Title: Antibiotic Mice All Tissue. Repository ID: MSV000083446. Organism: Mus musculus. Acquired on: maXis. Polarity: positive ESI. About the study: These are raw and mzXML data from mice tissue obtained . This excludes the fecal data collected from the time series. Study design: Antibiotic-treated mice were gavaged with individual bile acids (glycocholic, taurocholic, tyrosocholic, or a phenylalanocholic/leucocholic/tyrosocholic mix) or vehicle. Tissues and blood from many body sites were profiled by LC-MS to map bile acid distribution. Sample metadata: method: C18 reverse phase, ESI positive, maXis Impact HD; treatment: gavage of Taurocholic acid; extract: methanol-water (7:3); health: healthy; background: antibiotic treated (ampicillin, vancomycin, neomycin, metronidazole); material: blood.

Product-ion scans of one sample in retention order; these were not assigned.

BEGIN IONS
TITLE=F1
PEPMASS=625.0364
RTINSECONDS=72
623.0310 28
622.0296 100
558.0187 4
541.0031 3
540.0053 16
477.9876 7
475.9934 3
455.9860 4
415.9716 3
413.9758 3
393.9707 4
331.9521 2
END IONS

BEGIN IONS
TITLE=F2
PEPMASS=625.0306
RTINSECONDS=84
623.0330 26
622.0290 100
558.0176 4
541.0088 3
540.0054 17
477.9910 6
475.9956 3
415.9717 3
393.9700 3
331.9472 2
END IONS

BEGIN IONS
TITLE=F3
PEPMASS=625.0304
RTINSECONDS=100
623.0318 31
622.0275 100
558.0121 6
541.0070 3
540.0054 17
477.9867 7
475.9902 4
455.9843 3
415.9716 3
413.9744 3
393.9684 4
331.9561 3
END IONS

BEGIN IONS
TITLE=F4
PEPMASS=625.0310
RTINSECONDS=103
623.0322 26
622.0307 100
558.0182 5
541.0100 4
540.0071 17
477.9900 7
475.9952 4
455.9888 4
415.9731 3
413.9738 3
393.9692 4
351.9614 2
END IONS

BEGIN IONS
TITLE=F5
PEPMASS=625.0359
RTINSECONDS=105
623.0347 24
622.0314 100
558.0198 4
541.0120 3
540.0067 13
477.9918 6
475.9954 4
455.9866 2
393.9727 4
331.9547 2
END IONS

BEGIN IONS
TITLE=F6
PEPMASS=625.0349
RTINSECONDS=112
623.0331 27
622.0298 100
558.0159 4
541.0095 4
540.0057 14
477.9913 6
475.9904 3
455.9880 3
413.9767 4
393.9710 3
END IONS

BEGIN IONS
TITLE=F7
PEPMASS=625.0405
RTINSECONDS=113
623.0338 28
622.0303 100
558.0183 5
541.0129 4
540.0066 15
477.9911 8
475.9958 4
455.9901 4
415.9672 2
413.9735 3
393.9707 4
351.9593 3
331.9493 2
END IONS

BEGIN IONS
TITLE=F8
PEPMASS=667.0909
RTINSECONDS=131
623.0195 11
622.0302 100
621.9774 12
539.9930 6
477.9911 5
END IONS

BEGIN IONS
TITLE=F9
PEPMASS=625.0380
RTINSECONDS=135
623.0344 27
622.0303 100
558.0227 4
541.0157 3
540.0081 16
477.9894 6
475.9965 4
455.9860 3
415.9698 4
413.9763 3
393.9743 4
331.9585 3
END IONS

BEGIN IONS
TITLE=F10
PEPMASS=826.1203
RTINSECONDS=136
695.9557 6
652.2161 4
644.0115 4
624.0416 5
623.0360 8
622.0287 100
569.0991 4
278.0611 4
249.0516 7
205.0985 34
188.0730 42
182.0666 5
146.0586 4
END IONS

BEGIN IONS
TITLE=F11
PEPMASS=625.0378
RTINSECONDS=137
623.0342 26
622.0284 100
558.0223 5
541.0145 3
540.0048 12
477.9881 7
475.9991 4
415.9746 3
413.9762 3
393.9738 4
END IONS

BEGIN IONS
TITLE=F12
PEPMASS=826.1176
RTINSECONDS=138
624.0456 4
623.0398 11
622.0279 100
621.9619 8
621.9227 2
227.0774 3
206.1000 3
205.0962 27
189.0741 9
188.0693 57
END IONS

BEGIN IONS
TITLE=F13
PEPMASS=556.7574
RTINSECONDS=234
499.2374 9
498.2228 6
497.2104 5
400.1558 11
382.1822 10
376.0594 6
285.1301 5
265.1175 45
239.1285 9
238.1270 12
237.1228 100
235.1139 12
230.0848 6
221.0855 8
194.0765 6
193.0973 8
192.1114 5
186.1080 15
166.0592 8
136.0736 14
110.0723 8
106.0494 7
END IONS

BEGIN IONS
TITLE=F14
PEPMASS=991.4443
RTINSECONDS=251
877.4819 39
809.6840 36
809.4387 52
809.1890 45
781.1685 68
780.9138 91
780.6650 52
756.6447 50
756.4078 45
756.1560 100
755.8997 45
724.9816 38
724.7958 41
724.3829 34
702.3773 33
664.9593 38
648.1450 32
608.8139 60
608.3115 75
273.1248 39
186.0859 57
86.0959 55
END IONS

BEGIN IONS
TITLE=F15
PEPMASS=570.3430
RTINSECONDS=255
552.2849 4
490.0143 4
452.2357 4
429.1489 5
331.9778 4
328.9440 3
260.0496 4
230.1514 4
217.9814 3
215.1638 4
185.0764 6
184.0728 100
182.0867 4
179.0965 3
169.1026 4
169.0644 4
158.1591 4
147.1235 4
104.1053 16
86.0987 16
END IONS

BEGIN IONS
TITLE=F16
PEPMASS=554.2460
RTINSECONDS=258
554.2486 100
538.2590 7
538.2053 7
537.2458 14
536.2417 37
520.2185 5
518.2316 19
500.2176 7
462.2616 6
414.2662 5
372.1756 5
251.0354 5
226.1118 6
209.1191 5
174.1231 5
161.0973 5
159.0907 5
148.0011 14
144.0920 6
143.0136 5
137.0218 6
END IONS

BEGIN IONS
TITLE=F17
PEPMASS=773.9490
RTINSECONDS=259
516.3048 6
499.2896 5
498.2947 29
482.2815 11
481.2849 26
480.2807 100
463.2827 4
462.2675 27
337.2561 6
320.2493 2
126.0195 7
END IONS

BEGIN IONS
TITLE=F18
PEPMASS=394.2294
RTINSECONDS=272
247.0894 6
209.1222 16
184.0773 5
136.0858 19
135.0821 100
107.0523 7
END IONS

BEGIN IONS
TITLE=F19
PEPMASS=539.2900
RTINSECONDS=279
520.2719 22
502.2665 25
500.2108 8
485.2456 22
484.2522 42
466.2860 6
463.2794 10
462.2776 15
414.2761 18
413.2718 22
396.2593 20
395.2563 36
389.1819 8
359.2377 22
337.2528 13
229.1648 7
228.1517 7
227.1411 8
216.1883 7
189.1823 6
166.0454 7
148.0055 100
END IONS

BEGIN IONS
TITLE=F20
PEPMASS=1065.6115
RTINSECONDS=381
546.2861 5
544.3424 3
542.3193 3
522.3414 7
522.2813 4
521.3442 23
520.3387 100
361.2674 2
185.0737 5
184.0730 59
END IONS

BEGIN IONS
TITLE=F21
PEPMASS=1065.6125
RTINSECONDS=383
1063.6788 14
590.3196 6
569.3492 7
568.3414 27
568.2974 7
567.3233 9
566.3226 17
545.3436 17
544.3426 39
542.3178 10
535.3557 6
526.2908 8
525.2794 6
522.3428 12
521.3533 22
520.3387 91
478.3116 6
361.2687 7
258.1137 6
184.0730 100
138.0525 7
98.9833 9
END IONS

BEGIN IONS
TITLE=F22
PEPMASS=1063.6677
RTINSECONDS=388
1063.6708 41
647.4388 2
623.4387 3
546.3436 5
545.3409 24
544.3388 83
543.3206 3
542.3171 9
526.3261 3
522.3461 5
521.3400 26
520.3375 100
502.3238 2
184.0724 11
104.1061 11
END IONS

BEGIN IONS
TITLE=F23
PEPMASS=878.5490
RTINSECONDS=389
603.3886 5
568.3398 4
567.3250 10
566.3311 15
544.3401 12
543.3289 28
542.3256 100
520.3416 8
507.2661 5
507.2363 5
483.2553 38
368.2348 5
313.2805 6
283.0142 5
187.0923 5
185.0789 5
184.0755 20
132.0741 4
130.0517 5
120.0831 7
110.0696 7
104.1073 55
END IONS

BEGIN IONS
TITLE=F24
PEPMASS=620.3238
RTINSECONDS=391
559.0347 6
558.0153 25
541.0172 18
540.0074 100
478.9868 10
477.9886 32
475.9925 24
455.9895 23
436.3063 8
435.3087 8
415.9704 20
413.9803 14
395.9696 6
393.9712 20
373.9624 6
331.9550 12
329.9578 8
311.9421 6
291.9447 6
290.9314 6
289.9442 10
184.0735 21
END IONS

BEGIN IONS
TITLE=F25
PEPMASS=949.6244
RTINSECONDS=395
518.3228 3
498.3523 5
497.3387 18
496.3393 72
478.3177 3
313.2742 2
185.0766 7
184.0732 100
184.0384 4
END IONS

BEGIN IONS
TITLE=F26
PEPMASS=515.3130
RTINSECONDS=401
515.3135 4
485.7744 2
479.3298 6
478.3254 20
478.2603 4
475.2193 3
467.2106 3
460.2457 6
459.2456 100
459.1455 2
449.2029 3
437.1869 2
314.2754 4
313.2724 18
254.9958 2
240.0992 7
184.0697 5
181.0229 2
146.9805 2
105.1101 5
104.1060 86
86.0958 5
END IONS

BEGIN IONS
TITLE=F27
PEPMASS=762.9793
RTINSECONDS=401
762.9792 5
760.5822 15
759.5851 2
519.3322 5
518.3159 12
510.3592 2
496.3414 6
478.3361 3
185.0749 9
184.0724 100
184.0328 7
105.1124 5
104.1068 63
86.0958 2
END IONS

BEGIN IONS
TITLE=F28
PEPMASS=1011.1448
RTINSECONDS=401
1011.1569 11
991.6826 6
520.3256 5
519.3558 7
519.3203 15
518.3234 100
518.1097 5
510.3728 6
497.3462 14
496.3410 34
469.2321 4
126.0529 5
104.1075 55
104.0862 6
86.0886 5
END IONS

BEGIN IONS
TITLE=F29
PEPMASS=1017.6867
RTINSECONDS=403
1017.6855 20
873.2916 3
736.0709 3
524.3542 5
523.3537 18
522.3508 45
520.3389 7
519.3199 7
518.3190 23
518.2679 4
504.3561 2
498.3447 5
497.3433 41
496.3437 100
496.2617 7
478.3280 6
187.1483 3
186.0767 3
185.0726 3
184.0730 57
120.0934 3
104.1066 17
END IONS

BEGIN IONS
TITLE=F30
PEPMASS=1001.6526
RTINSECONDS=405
923.4847 2
719.2126 2
544.3386 3
525.3739 2
524.3648 8
524.2947 3
523.3624 25
522.3517 83
522.2762 3
519.3179 6
518.3207 7
497.3392 2
480.3104 10
340.2981 4
290.0799 4
198.0867 3
197.0523 2
185.0787 6
184.0730 100
172.9954 2
159.0891 2
104.1073 3
END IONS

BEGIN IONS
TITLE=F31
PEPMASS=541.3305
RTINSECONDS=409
511.7983 4
505.3383 5
504.3377 15
504.2658 4
486.2688 13
485.2614 87
485.1909 3
483.2527 2
475.1996 6
398.2973 2
393.2150 2
340.2926 3
339.2901 10
314.0685 3
277.1103 2
240.0979 9
184.0686 10
146.9816 4
104.1063 100
86.0981 3
END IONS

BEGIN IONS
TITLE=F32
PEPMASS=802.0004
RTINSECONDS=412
784.4233 5
780.4667 6
765.3871 5
752.4444 9
643.4577 5
544.3423 12
522.3699 6
504.3271 8
279.1315 6
184.0735 100
104.1067 42
END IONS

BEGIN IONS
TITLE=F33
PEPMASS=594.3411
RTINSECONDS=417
454.3215 11
453.3179 26
411.3129 6
374.7424 3
339.2895 12
295.0544 4
277.0591 3
269.0430 5
265.2494 13
239.2330 4
190.0767 4
189.0775 8
186.1046 4
185.9297 4
184.0718 100
171.0649 4
149.1354 5
143.0726 6
140.0681 4
117.0301 3
115.0430 5
87.1010 4
END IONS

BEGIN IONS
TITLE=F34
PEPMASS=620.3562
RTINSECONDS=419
558.0184 36
541.0013 7
540.0051 68
477.9882 41
475.9927 21
455.9873 17
415.9802 7
413.9815 8
395.9665 7
393.9671 13
354.9249 5
353.9551 9
351.9613 12
340.2931 8
339.2889 17
331.9569 10
329.9528 5
290.9258 6
289.9433 5
287.9476 9
184.0722 100
125.9922 5
END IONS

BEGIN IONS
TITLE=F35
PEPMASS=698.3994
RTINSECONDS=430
516.3611 6
515.3269 13
395.3180 7
373.2192 6
356.2987 6
341.2993 10
341.2473 6
339.2968 6
339.1418 8
331.2146 7
274.0812 6
267.2679 8
232.9062 7
229.0836 6
196.0282 6
186.0824 6
185.0759 17
184.0736 100
146.9744 11
137.0596 11
127.1475 7
88.0417 6
END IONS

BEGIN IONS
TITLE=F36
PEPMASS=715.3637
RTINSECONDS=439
713.4332 2
653.3685 4
456.3402 11
455.3323 17
416.2458 4
268.2744 4
267.2633 3
219.1040 4
207.9987 6
186.0822 3
185.0745 9
184.0735 100
175.0751 3
171.0661 3
167.9794 2
159.0635 2
147.0870 4
146.9809 3
124.9914 3
112.0910 3
99.1132 2
83.0835 3
END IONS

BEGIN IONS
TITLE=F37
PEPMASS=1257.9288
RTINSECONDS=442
1257.9368 64
1255.9846 13
1254.9923 6
838.6825 5
735.5902 20
734.5653 58
732.6125 12
547.3658 5
546.3550 9
539.4031 6
526.3710 15
525.3682 44
524.3710 100
524.3245 19
184.0724 47
END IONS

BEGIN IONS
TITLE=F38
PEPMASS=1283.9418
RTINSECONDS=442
1283.9321 35
1281.9442 39
864.6983 4
863.6631 6
762.5970 10
761.5984 7
761.5560 7
760.5917 22
759.5876 16
758.5633 21
547.3648 5
546.3434 8
538.3433 4
526.3678 14
525.3752 34
524.3694 100
524.3179 10
506.3535 4
506.3163 6
185.0734 8
184.0722 51
104.1061 6
END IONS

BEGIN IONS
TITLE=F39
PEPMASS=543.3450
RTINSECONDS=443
507.3635 4
506.3487 11
506.2799 4
488.2841 5
487.2787 82
487.1992 3
487.1446 3
477.2309 3
342.3008 2
341.2989 13
240.0957 3
184.0751 4
146.9804 8
105.1096 3
104.1059 100
END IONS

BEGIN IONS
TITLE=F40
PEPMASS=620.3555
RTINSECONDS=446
559.0190 3
558.0092 14
541.0134 4
540.0082 35
480.3362 4
479.3302 7
477.9869 18
475.9939 7
457.9797 5
455.9864 6
415.9703 5
413.9795 4
393.9769 10
353.9524 3
351.9594 3
349.9607 3
341.3052 3
290.9262 3
289.9416 3
185.0733 3
184.0726 100
125.9916 5
END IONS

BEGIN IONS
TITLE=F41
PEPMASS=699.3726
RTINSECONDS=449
680.3886 4
594.8446 4
573.1770 5
514.3495 6
496.3660 4
464.3387 11
463.3318 11
459.2233 4
440.3398 16
439.3430 38
425.3283 6
339.2955 5
267.2694 6
262.0638 4
210.0938 4
184.0729 100
163.0203 4
121.0993 4
109.0997 6
104.1095 8
99.0467 5
95.0824 4
END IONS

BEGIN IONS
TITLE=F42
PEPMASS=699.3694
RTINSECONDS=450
663.2701 4
548.5396 4
464.3610 8
463.3388 26
441.3574 8
440.3396 15
439.3437 71
439.2661 4
341.3122 7
317.1199 5
268.2737 6
220.0434 4
197.0803 4
184.0726 100
155.0110 6
137.1355 4
127.1484 5
123.0453 5
107.0838 4
107.0555 4
104.1045 8
95.0829 7
END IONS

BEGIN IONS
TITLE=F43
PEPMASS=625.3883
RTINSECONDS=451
623.0315 13
622.0278 34
541.0088 3
540.0067 4
477.9902 3
475.9888 2
185.0709 4
184.0728 100
86.0951 3
END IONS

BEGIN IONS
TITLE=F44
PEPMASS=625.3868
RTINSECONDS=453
623.0272 28
622.0286 100
621.8534 3
559.0059 3
558.0248 5
541.0013 5
540.0009 17
481.3416 4
477.9900 4
476.9909 3
456.0092 3
439.3344 6
394.9623 3
393.9739 6
353.9577 3
311.9470 3
248.9731 3
186.0718 3
185.0777 8
184.0727 87
124.9961 3
101.0287 3
END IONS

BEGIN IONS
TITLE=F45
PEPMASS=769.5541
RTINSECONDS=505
767.5356 3
760.5752 3
758.5787 5
757.5451 3
721.4799 3
630.5400 3
629.5434 10
628.5492 11
627.5261 14
527.3257 3
476.3433 3
362.2827 4
341.2360 3
275.2698 3
191.0970 3
185.0813 7
184.0724 100
124.9970 3
111.1084 3
END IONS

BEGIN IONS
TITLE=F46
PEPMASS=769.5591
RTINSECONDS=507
734.5650 3
630.5551 3
629.5349 5
629.4761 4
628.5356 12
627.5245 23
313.2820 3
270.2268 3
203.1770 3
186.0743 5
185.0739 5
184.0704 100
151.1091 3
END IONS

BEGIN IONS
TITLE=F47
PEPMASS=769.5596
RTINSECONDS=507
762.6118 5
758.5610 3
716.4674 3
630.5380 4
629.5508 8
628.5432 16
627.5288 30
342.3025 3
341.3018 8
310.3097 4
185.0754 9
184.0726 100
129.0652 3
END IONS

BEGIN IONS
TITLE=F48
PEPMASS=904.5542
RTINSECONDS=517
904.5500 8
902.5247 6
831.4406 5
672.4830 5
625.5062 5
597.4587 5
469.1990 5
351.0413 5
322.0161 7
295.9113 5
283.9940 6
279.9961 5
267.9980 5
186.0760 6
185.0816 12
184.0739 100
104.1035 12
END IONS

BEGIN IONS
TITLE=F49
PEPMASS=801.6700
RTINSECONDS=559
621.4812 2
403.3458 4
402.3422 29
401.3408 100
185.0768 3
184.0720 55
END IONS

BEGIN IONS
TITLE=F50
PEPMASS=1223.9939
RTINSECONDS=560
824.6591 3
823.6590 14
442.3363 7
441.3352 17
425.3315 6
424.3248 30
423.3216 100
184.0742 2
END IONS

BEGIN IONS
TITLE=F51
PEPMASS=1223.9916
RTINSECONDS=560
824.6708 6
823.6640 7
823.5373 2
464.3463 2
442.3374 5
441.3352 20
425.3254 6
424.3257 29
424.2664 3
423.3227 100
401.3401 2
END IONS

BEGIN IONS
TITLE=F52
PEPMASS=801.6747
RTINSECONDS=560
745.4758 2
621.4836 3
402.3438 34
401.3411 100
184.0729 58
END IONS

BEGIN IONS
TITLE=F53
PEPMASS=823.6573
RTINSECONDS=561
494.3940 5
441.3420 11
424.3211 16
423.3215 65
423.2599 5
283.9677 4
221.0575 4
185.0740 4
184.0728 100
END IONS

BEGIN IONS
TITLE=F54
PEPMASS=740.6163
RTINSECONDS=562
736.5592 4
599.5023 5
369.3536 5
233.2348 4
215.1886 4
189.1638 5
186.0768 13
185.0789 17
184.0733 100
164.0058 5
135.1171 4
END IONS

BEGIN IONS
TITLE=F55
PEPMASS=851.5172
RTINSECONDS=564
834.5262 10
578.2545 6
577.5101 6
576.5284 7
560.2490 6
551.4991 10
549.4918 10
422.0381 6
322.0181 21
307.0436 6
305.9868 9
284.9971 21
283.9973 100
282.0007 9
268.0051 36
266.9976 9
265.9824 7
259.2117 6
240.1707 6
185.0822 13
184.0743 96
131.0727 6
END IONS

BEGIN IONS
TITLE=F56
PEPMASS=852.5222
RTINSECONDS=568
797.4952 7
673.5241 9
579.2577 6
552.5229 6
551.5042 18
323.0072 7
322.0100 19
305.9763 41
298.0185 8
293.2130 8
286.0097 8
284.9993 8
283.9974 76
281.9885 8
269.0052 7
267.9993 43
204.9109 6
185.0756 6
184.0724 100
121.0641 7
119.0790 6
88.0365 6
END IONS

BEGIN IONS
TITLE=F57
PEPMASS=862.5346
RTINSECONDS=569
860.5886 6
592.5065 6
577.5372 10
473.3056 9
299.1894 6
284.9952 8
283.9943 11
269.0013 6
268.0044 15
231.1347 6
207.9940 6
201.1631 6
185.0771 8
184.0714 100
132.0686 6
111.1118 7
104.1114 7
95.0840 7
END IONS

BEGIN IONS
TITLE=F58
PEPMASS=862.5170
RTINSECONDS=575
840.6506 6
799.4997 9
675.5240 6
602.5444 6
577.5129 9
572.4689 5
523.2644 6
522.2028 7
427.2762 5
404.2445 6
341.3022 13
322.0007 9
305.9812 7
285.0028 7
284.0026 30
267.9981 18
241.2024 6
184.0728 100
125.0345 7
END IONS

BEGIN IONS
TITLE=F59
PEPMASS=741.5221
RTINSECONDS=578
700.4844 7
604.5398 16
603.5264 23
600.5085 9
599.5032 18
598.5007 6
578.5268 7
577.5544 6
577.5084 8
441.2351 8
369.3470 8
321.2734 7
265.2483 5
184.0729 100
164.0053 25
161.1296 7
151.1550 6
147.1100 7
135.1171 8
120.9662 9
105.0664 7
97.0622 6
END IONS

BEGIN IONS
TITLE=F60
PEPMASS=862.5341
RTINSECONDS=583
860.5690 5
354.1473 6
307.9888 5
285.9908 5
284.0006 37
283.0126 5
268.9987 6
267.9966 19
224.1065 5
203.1791 7
184.0750 100
145.1014 5
END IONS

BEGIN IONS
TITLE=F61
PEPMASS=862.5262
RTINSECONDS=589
860.6177 8
676.5234 6
645.4459 6
628.4636 5
588.4404 5
577.5193 8
563.2537 5
444.1232 6
381.1834 5
341.3017 9
322.0189 7
318.2489 6
285.0024 10
283.9997 47
282.0085 6
273.1772 5
267.9973 17
186.0736 9
185.0839 12
184.0733 100
145.0713 5
END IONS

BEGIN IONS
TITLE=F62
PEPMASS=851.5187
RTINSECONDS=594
560.2377 7
552.4925 5
551.4985 29
478.3301 6
424.2591 5
355.0720 13
322.0193 14
321.9799 5
285.0013 17
283.9980 100
281.9922 5
275.9570 5
269.9997 5
268.9481 5
268.0031 34
265.9948 10
221.2364 5
193.1628 5
184.0733 26
153.1269 6
121.1059 5
99.0813 5
END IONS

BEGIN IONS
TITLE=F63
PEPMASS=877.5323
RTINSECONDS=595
586.2475 8
577.5182 31
575.4969 17
523.2265 10
518.4958 11
341.0310 8
331.2181 8
325.0256 8
324.9995 13
323.0279 10
322.0153 21
305.9821 22
284.9924 15
283.9957 100
281.9762 10
269.0035 22
268.0005 88
266.9388 8
266.0139 7
265.2517 10
264.2617 8
184.0723 30
END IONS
